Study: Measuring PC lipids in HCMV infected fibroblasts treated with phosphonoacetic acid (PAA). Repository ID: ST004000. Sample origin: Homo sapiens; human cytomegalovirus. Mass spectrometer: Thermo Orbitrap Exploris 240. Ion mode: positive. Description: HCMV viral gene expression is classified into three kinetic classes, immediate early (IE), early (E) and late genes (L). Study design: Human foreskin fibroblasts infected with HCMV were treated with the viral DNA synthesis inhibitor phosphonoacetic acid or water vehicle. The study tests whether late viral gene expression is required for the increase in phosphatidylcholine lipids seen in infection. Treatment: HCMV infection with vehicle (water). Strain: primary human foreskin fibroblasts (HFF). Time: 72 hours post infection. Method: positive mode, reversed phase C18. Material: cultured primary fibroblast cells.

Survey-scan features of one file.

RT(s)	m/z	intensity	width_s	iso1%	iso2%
348	436.3418	7.5e5	28	-	-
349	748.5484	5.7e5	7	-	-
349	431.2375	4.3e5	31	-	-
349	453.3666	3.0e5	22	-	-
349	311.2945	2.6e5	13	-	-
350	490.3889	7.2e5	31	37	-
351	546.4150	4.3e5	18	-	-
352	422.3266	6.7e5	7	-	-
352	832.2398	3.2e5	16	-	-
352	257.1875	2.6e5	10	-	-
353	686.2016	3.2e5	11	-	-
353	425.4462	2.7e5	6	-	-
354	312.3261	6.3e5	25	-	-
354	750.5996	2.5e5	5	-	-
354	437.3453	2.4e5	9	-	-
355	783.5743	5.5e5	20	-	-
355	544.4358	3.1e5	17	-	-
356	458.4205	5.2e5	23	-	-
356	259.1903	3.6e5	11	-	-
357	472.4361	6.4e5	19	30	-
357	430.3892	6.4e5	17	-	-
357	566.4411	5.5e5	4	-	-
357	345.3362	5.3e5	4	-	-
357	776.2321	5.1e5	5	-	-
357	200.2009	4.9e5	14	-	-
357	760.2200	3.7e5	17	-	-
358	784.5781	4.0e5	14	-	-
358	219.1743	3.0e5	25	-	-
358	801.5963	2.4e5	17	-	-
359	495.4137	4.9e5	29	-	-
359	564.4251	3.8e5	26	-	-
359	388.3421	3.0e5	9	-	-
359	760.5845	3.0e5	14	-	-
359	444.4046	2.8e5	16	-	-
359	281.1657	1.8e5	12	-	-
360	550.4104	2.8e5	19	-	-
360	216.1959	2.5e5	11	-	-
361	212.2009	3.9e5	15	-	-
362	821.5215	6.7e5	20	-	-
362	532.3993	4.8e5	21	-	-
362	833.2413	2.4e5	35	-	-
363	369.3361	5.5e5	4	-	-
363	548.3860	3.8e5	12	-	-
363	774.5644	2.2e5	26	-	-
364	360.3237	3.9e5	9	-	-
364	750.6009	3.3e5	5	-	-
364	226.2166	1.9e5	44	-	-
365	577.4208	4.9e5	18	-	-
365	430.9135	2.2e5	21	-	-
365	911.7506	2.2e5	5	-	-
365	718.5375	1.9e5	11	-	-
366	685.2031	2.9e5	18	-	-
366	321.3152	2.8e5	7	-	-
366	832.2407	2.7e5	40	-	-
366	425.4464	2.3e5	17	-	-
366	748.5488	2.0e5	30	-	-
366	650.4752	6.1e5	8	-	-
366	673.5273	5.8e5	7	54	-
366	558.4721	3.8e5	5	-	-
366	556.2548	2.8e5	19	-	-
367	1022.6616	2.7e5	4	-	-
367	439.4622	2.3e5	16	-	-
367	722.5302	1.7e5	6	-	-
367	355.0698	1.7e5	21	-	-
367	294.9387	1.6e5	14	-	-
368	812.5429	4.4e5	8	55	-
368	423.3256	3.2e5	21	-	-
368	747.5167	2.7e5	6	47	-
368	282.2217	1.4e5	37	-	-
368	788.5441	1.3e5	13	-	-
369	591.4364	7.9e5	14	-	-
369	769.4985	4.5e5	5	58	-
369	719.5691	3.3e5	6	-	-
369	791.4811	2.4e5	5	-	-
369	521.4389	1.3e5	20	-	-
369	437.3452	1.1e5	8	-	-
369	549.3894	1.1e5	5	-	-
370	934.6398	4.9e5	6	65	-
370	764.5434	4.6e5	7	55	-
370	506.4202	3.3e5	42	-	-
370	562.4017	2.9e5	15	-	-
370	757.6534	8.5e4	6	-	-
371	687.5586	2.0e5	5	-	-
371	661.5279	1.7e5	8	-	-
371	557.2581	9.5e4	12	-	-
372	371.1014	1.8e5	17	-	-
372	772.5474	1.4e5	24	-	-
372	906.2595	1.0e5	13	-	-
373	467.4935	3.7e5	15	-	-
373	664.4569	1.2e5	10	-	-
373	862.5589	9.0e4	6	-	-
374	865.4963	6.2e5	6	44	-
374	419.3156	5.5e5	20	31	-
374	831.4992	5.0e5	6	47	-
374	850.2510	4.8e5	4	64	51
374	549.4875	3.7e5	10	35	-
374	520.4357	3.2e5	18	-	-
374	809.5175	3.0e5	7	37	-
374	367.2633	2.3e5	16	-	-
374	385.2738	2.2e5	5	-	-
